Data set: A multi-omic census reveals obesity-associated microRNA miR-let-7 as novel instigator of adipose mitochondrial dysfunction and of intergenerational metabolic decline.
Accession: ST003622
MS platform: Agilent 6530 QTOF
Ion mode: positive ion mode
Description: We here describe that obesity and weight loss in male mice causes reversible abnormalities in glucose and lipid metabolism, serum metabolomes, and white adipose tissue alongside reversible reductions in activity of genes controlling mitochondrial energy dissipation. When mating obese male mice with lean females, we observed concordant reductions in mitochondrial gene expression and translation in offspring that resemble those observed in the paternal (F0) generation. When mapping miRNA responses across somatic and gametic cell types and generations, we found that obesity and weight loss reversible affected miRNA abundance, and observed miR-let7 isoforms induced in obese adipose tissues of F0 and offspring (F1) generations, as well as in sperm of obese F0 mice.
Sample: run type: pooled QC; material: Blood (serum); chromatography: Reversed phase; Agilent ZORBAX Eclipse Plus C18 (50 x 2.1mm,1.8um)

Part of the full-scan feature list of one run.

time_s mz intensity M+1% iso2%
85 312.112 2.5e4 16 -
85 132.077 1.5e4 - -
85 429.026 1.5e4 14 -
85 314.088 1.2e4 13 -
85 162.111 5.5e3 - -
85 274.092 5.1e3 - -
85 294.102 4.6e3 - -
86 287.981 8.2e3 17 -
87 290.135 7.5e3 - -
88 135.003 7.2e3 - -
88 385.130 5.9e3 18 10
89 248.150 4.7e4 13 2
89 307.085 2.2e5 27 -
89 613.160 2.2e5 25 13
89 635.140 3.1e4 29 20
89 484.116 6.4e3 - -
89 667.078 6.3e3 31 21
89 651.111 4.6e3 30 20
90 262.129 1.4e4 - -
90 202.119 6.7e3 - -
90 616.157 5.6e3 34 -
91 130.050 2.1e5 6 -
91 153.041 5.8e4 8 -
91 259.093 1.8e4 13 -
91 152.032 1.1e4 - -
91 84.045 7.7e3 - -
91 263.125 4.9e3 - -
92 184.058 4.8e3 - -
95 154.048 7.6e3 12 -
96 113.035 4.1e4 - -
96 245.077 1.8e4 12 -
96 267.059 8.2e3 - -
96 140.068 5.2e3 - -
97 87.044 6.0e3 - -
98 248.150 6.1e4 13 2
98 344.134 6.0e3 - -
99 204.129 2.5e4 11 -
100 339.156 1.2e5 17 3
100 361.137 4.4e3 20 -
101 261.145 1.3e4 11 -
101 119.050 9.7e3 - -
102 182.082 8.8e5 10 -
102 165.055 1.1e5 10 1
102 136.076 8.8e4 9 1
102 123.044 2.2e4 8 -
102 204.063 1.1e4 14 -
103 248.150 2.8e4 13 -
104 182.985 5.0e3 18 -
105 141.959 9.0e3 - -
106 189.074 5.3e3 12 -
106 100.076 7.1e3 9 -
106 158.003 4.9e3 - -
108 132.102 1.5e6 7 1
108 86.097 3.1e5 5 -
109 101.024 2.8e4 6 -
109 162.998 8.8e3 - -
109 261.020 5.3e3 - -
109 379.046 4.9e3 - -
110 213.980 1.4e4 - -
110 279.030 7.8e3 10 -
110 275.008 5.8e3 9 -
112 339.155 8.7e4 19 3
112 294.155 2.4e4 13 3
113 276.145 4.9e3 18 -
113 276.143 5.2e3 17 -
114 268.105 3.3e5 13 2
114 136.062 2.8e4 8 -
114 290.086 6.0e3 - -
114 200.001 5.7e3 16 -
115 87.045 2.0e4 6 -
115 233.061 1.3e4 11 -
115 247.048 5.3e3 15 -
115 149.019 1.0e4 - -
115 337.108 8.9e3 - -
115 127.037 5.5e3 - -
118 132.102 2.0e6 7 1
118 86.097 3.7e5 6 -
123 294.155 2.4e4 14 -
125 297.071 2.2e4 10 -
125 275.090 2.0e4 9 -
125 319.053 9.7e3 14 -
125 252.144 5.2e3 - -
127 306.081 5.5e3 - -
127 175.048 1.9e4 - -
127 284.099 1.8e4 13 -
127 152.057 7.8e3 - -
127 153.065 7.6e3 - -
129 137.046 6.1e4 7 1
129 269.089 3.1e4 14 2
129 559.152 1.5e4 29 7
129 291.071 2.7e4 14 3
129 307.045 7.0e3 16 12
129 276.144 5.9e3 17 -
131 106.086 6.1e3 - -
134 153.066 5.7e3 - -
136 218.139 1.3e5 11 2
136 222.080 5.2e3 - -
139 229.155 6.7e3 17 -
140 348.177 7.2e4 17 3
146 189.103 7.7e3 18 -
148 125.986 4.4e3 - -
150 294.017 8.8e3 7 -
151 268.176 6.3e3 20 -
152 187.058 2.3e4 7 -
152 182.102 8.6e3 - -
152 165.076 1.0e4 12 -
153 151.097 6.7e4 7 1
153 189.053 6.6e3 - -
154 173.079 1.3e5 7 1
154 168.123 2.3e4 7 -
154 89.060 6.6e3 8 -
154 262.166 8.1e3 16 -
162 118.086 7.5e3 - -
163 353.197 1.0e4 - -
163 160.076 1.6e5 11 1
163 177.103 1.5e5 11 1
164 415.118 6.7e3 - -
175 339.155 6.8e3 21 -
177 122.094 6.3e3 11 -
177 106.086 4.7e3 - -
181 285.083 7.8e3 13 -
181 153.041 5.0e3 - -
185 182.985 9.4e3 - -
187 189.102 1.0e4 - -
187 141.959 1.5e4 - -
187 121.051 9.5e4 - -
189 143.037 7.5e3 - -
197 247.129 1.8e4 15 -
198 144.065 6.0e3 - -
200 158.003 8.1e3 - -
201 209.092 9.5e3 12 -
203 140.068 4.5e3 - -
204 279.101 1.1e4 13 9
205 233.100 5.3e3 - -
208 505.224 4.3e3 30 -
209 131.049 1.3e4 8 -
209 166.087 1.5e6 10 1
209 120.081 3.0e5 - -
209 121.081 3.8e4 - -
209 103.055 2.2e4 10 8
209 107.049 1.0e4 10 -
209 149.060 9.2e3 11 -
209 77.039 8.7e3 5 -
209 188.069 4.7e3 - -
214 76.040 1.3e4 - -
214 328.140 6.6e3 - -
214 397.708 5.1e3 54 -
214 357.068 5.1e3 - -
215 406.712 1.3e5 42 -
215 319.116 6.8e4 12 3
215 341.097 4.4e4 11 -
215 146.081 3.4e4 7 -
215 812.414 3.3e4 41 11
215 834.396 6.4e3 50 -
215 433.671 5.2e3 41 -
215 363.079 2.1e4 13 -
215 127.050 1.5e4 - -
215 379.055 4.6e3 - -
216 922.010 3.9e4 21 -
217 318.153 4.8e3 - -
217 333.095 4.4e3 - -
217 296.171 6.8e3 - -
217 308.033 6.8e4 8 2
217 330.014 1.5e4 - -
217 198.074 5.5e3 - -
218 140.068 4.6e3 - -
219 89.507 1.0e4 - -
220 290.160 8.0e3 - -
220 178.123 5.1e3 - -
220 231.084 1.4e4 8 -
220 312.201 6.9e3 - -
220 387.709 5.8e3 38 -
221 311.124 2.3e4 15 -
222 201.074 5.4e3 - -
225 302.121 1.8e4 13 -
225 384.115 1.4e4 - -
226 217.106 4.0e5 9 2
226 233.080 1.4e4 - -
226 195.123 2.8e5 7 2
226 212.150 3.1e4 10 2
226 196.126 2.4e4 17 -
227 220.118 4.0e4 10 -
227 242.101 7.1e3 11 -
228 231.085 1.1e5 9 -
228 209.102 6.6e4 10 2
228 226.129 1.6e4 11 -
228 461.161 7.8e3 22 -
228 483.142 7.4e3 - -
228 247.058 4.9e3 - -
228 363.142 6.9e4 14 -
228 385.124 3.0e4 12 -
228 253.066 1.6e4 - -
229 407.107 6.3e3 - -
229 520.276 1.1e5 56 -
229 1039.541 8.6e3 59 25
229 531.266 7.0e3 57 -
230 232.155 6.3e4 14 -
230 277.126 4.7e3 - -
231 248.096 6.4e3 11 -
231 279.134 4.5e3 - -
